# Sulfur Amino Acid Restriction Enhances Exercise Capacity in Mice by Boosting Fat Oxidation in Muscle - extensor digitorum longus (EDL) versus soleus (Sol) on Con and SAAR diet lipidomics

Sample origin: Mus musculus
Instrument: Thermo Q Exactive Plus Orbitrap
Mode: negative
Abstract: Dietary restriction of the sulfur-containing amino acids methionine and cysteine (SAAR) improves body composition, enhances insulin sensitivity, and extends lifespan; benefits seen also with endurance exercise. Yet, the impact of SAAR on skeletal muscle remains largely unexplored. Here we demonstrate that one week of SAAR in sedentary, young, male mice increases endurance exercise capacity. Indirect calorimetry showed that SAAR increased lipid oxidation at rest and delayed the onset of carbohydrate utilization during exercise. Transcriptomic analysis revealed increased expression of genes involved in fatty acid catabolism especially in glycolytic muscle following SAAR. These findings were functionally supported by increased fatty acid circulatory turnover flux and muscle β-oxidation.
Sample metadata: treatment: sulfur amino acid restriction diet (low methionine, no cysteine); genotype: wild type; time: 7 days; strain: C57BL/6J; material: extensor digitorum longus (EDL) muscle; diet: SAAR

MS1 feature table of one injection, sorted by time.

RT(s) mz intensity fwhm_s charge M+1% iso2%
912 677.646 3.0e5 12 1 54 -
912 761.702 2.8e5 18 - - -
912 627.132 2.3e5 12 1 62 80
912 815.560 1.8e5 43 - - -
912 510.460 1.8e5 25 - - -
912 693.554 1.3e5 19 - - -
912 835.739 1.2e5 43 - - -
912 677.610 1.2e5 7 - - -
914 839.619 1.2e6 32 - - -
914 718.540 1.1e6 12 1 47 -
914 808.546 5.2e5 17 1 51 -
914 773.842 4.0e5 14 - - -
914 700.612 2.1e5 7 - - -
914 789.535 1.6e5 19 - - -
914 856.652 1.5e5 14 - - -
914 758.945 1.4e5 12 - - -
915 437.436 7.6e5 48 1 38 -
915 814.641 5.3e5 14 1 64 23
915 725.669 3.9e5 48 - - -
915 757.559 2.9e5 15 - - -
915 773.879 2.4e5 14 - - -
915 449.361 2.0e5 10 - - -
915 685.600 1.8e5 7 - - -
915 723.542 1.6e5 12 - - -
915 820.659 1.4e5 11 - - -
915 207.139 1.2e5 7 - - -
915 861.754 1.1e5 8 - - -
917 813.596 7.3e5 43 - - -
917 745.609 6.8e5 17 - - -
917 636.557 6.1e5 15 1 42 -
917 757.611 4.1e5 17 1 60 -
917 790.594 2.6e5 8 1 67 -
917 817.616 2.2e5 8 - - -
917 997.763 2.0e5 29 - - -
917 831.554 2.0e5 26 - - -
917 758.969 1.9e5 17 - - -
917 955.844 1.9e5 14 1 79 -
917 255.196 1.4e5 18 - - -
917 813.708 1.3e5 7 - - -
918 837.541 6.0e5 14 1 49 -
918 787.657 4.7e5 43 1 54 -
918 729.615 3.7e5 32 1 67 -
918 886.557 3.4e5 15 1 60 -
918 774.856 3.0e5 12 - - -
918 790.631 3.0e5 14 - - -
918 673.505 2.5e5 28 - - -
918 605.457 2.4e5 22 1 52 -
918 725.640 1.8e5 28 - - -
918 639.533 1.7e5 12 - - -
918 874.471 1.6e5 7 - - -
918 890.704 1.4e5 11 - - -
918 615.416 1.2e5 7 - - -
919 861.592 6.9e5 42 - - -
919 831.660 6.7e5 17 1 65 -
919 775.232 5.9e5 18 1 51 -
919 977.730 4.9e5 14 1 68 -
919 733.708 4.0e5 11 1 57 -
919 746.640 3.7e5 46 - - -
919 683.598 2.8e5 40 1 58 -
919 965.759 2.5e5 39 1 73 -
919 637.516 2.1e5 7 - - -
919 760.298 1.9e5 22 - - -
919 721.644 1.6e5 43 - - -
919 717.677 1.4e5 22 - - -
919 980.703 1.2e5 12 - - -
919 914.541 1.2e5 11 - - -
921 634.541 7.8e5 10 1 44 -
921 756.555 6.5e5 17 - - -
921 840.621 6.2e5 35 - - -
921 791.713 2.7e5 18 - - -
921 507.478 2.5e5 25 - - -
921 393.374 2.2e5 17 - - -
921 995.787 1.7e5 33 - - -
921 830.571 1.6e5 6 - - -
921 271.228 1.2e5 28 - - -
921 620.607 1.2e5 10 - - -
922 889.702 3.1e5 15 - - -
922 882.667 2.6e5 15 1 65 -
922 608.453 2.5e5 7 - - -
922 832.503 2.5e5 17 1 77 -
922 223.028 1.8e5 15 - - -
922 885.642 1.7e5 8 - - -
922 880.641 1.6e5 22 - - -
922 791.635 1.5e5 17 - - -
922 615.558 1.2e5 29 - - -
923 679.637 6.5e5 10 1 51 20
923 647.635 4.4e5 11 1 44 -
923 771.520 3.7e5 8 - - -
923 938.551 3.1e5 14 1 42 -
923 667.598 1.8e5 10 - - -
923 932.901 1.7e5 10 - - -
923 581.435 1.4e5 6 - - -
923 505.405 1.4e5 47 - - -
923 859.520 1.3e5 15 - - -
923 468.414 1.3e5 6 - - -
925 800.560 1.2e6 14 1 53 -
925 677.434 6.2e5 11 1 45 -
925 832.548 5.5e5 12 1 48 -
925 933.905 1.6e5 7 - - -
926 920.637 8.3e5 12 1 67 -
